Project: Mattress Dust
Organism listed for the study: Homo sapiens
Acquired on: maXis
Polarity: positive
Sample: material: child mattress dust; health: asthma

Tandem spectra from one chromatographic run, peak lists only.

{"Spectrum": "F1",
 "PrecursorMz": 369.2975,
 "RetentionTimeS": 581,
 "masses": [369.2972, 352.3940, 311.2948],
 "heights": [1.000, 0.107, 0.050]}

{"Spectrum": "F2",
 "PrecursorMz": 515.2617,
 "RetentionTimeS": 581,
 "masses": [515.2612, 142.9384, 395.3098],
 "heights": [1.000, 0.135, 0.055]}

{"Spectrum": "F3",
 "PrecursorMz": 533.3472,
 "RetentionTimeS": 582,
 "masses": [533.3456],
 "heights": [1.000]}

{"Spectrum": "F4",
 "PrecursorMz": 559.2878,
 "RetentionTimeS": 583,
 "masses": [559.2869, 439.3349, 440.3453],
 "heights": [1.000, 0.083, 0.044]}

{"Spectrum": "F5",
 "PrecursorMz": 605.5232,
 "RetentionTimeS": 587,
 "masses": [605.5236, 603.4431, 603.3123, 422.3974, 366.2981, 423.3546, 423.4050, 138.0918, 180.1016],
 "heights": [1.000, 0.743, 0.325, 0.233, 0.213, 0.105, 0.079, 0.075, 0.067]}

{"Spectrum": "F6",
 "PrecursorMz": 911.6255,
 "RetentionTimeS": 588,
 "masses": [911.6280, 911.4762],
 "heights": [1.000, 0.054]}

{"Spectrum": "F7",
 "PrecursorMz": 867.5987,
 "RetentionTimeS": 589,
 "masses": [867.5983, 867.4766],
 "heights": [1.000, 0.042]}

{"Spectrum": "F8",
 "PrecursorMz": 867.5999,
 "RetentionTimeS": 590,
 "masses": [867.6003, 867.4695],
 "heights": [1.000, 0.075]}

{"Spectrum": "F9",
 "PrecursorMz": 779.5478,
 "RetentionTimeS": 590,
 "masses": [779.5468, 184.0725],
 "heights": [1.000, 0.336]}

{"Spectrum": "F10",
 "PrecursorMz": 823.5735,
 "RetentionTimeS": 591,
 "masses": [823.5743, 823.4462],
 "heights": [1.000, 0.102]}

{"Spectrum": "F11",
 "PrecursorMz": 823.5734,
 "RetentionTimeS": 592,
 "masses": [823.5750, 823.4434],
 "heights": [1.000, 0.075]}

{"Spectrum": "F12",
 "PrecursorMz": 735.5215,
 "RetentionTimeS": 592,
 "masses": [735.5228, 735.3910],
 "heights": [1.000, 0.296]}
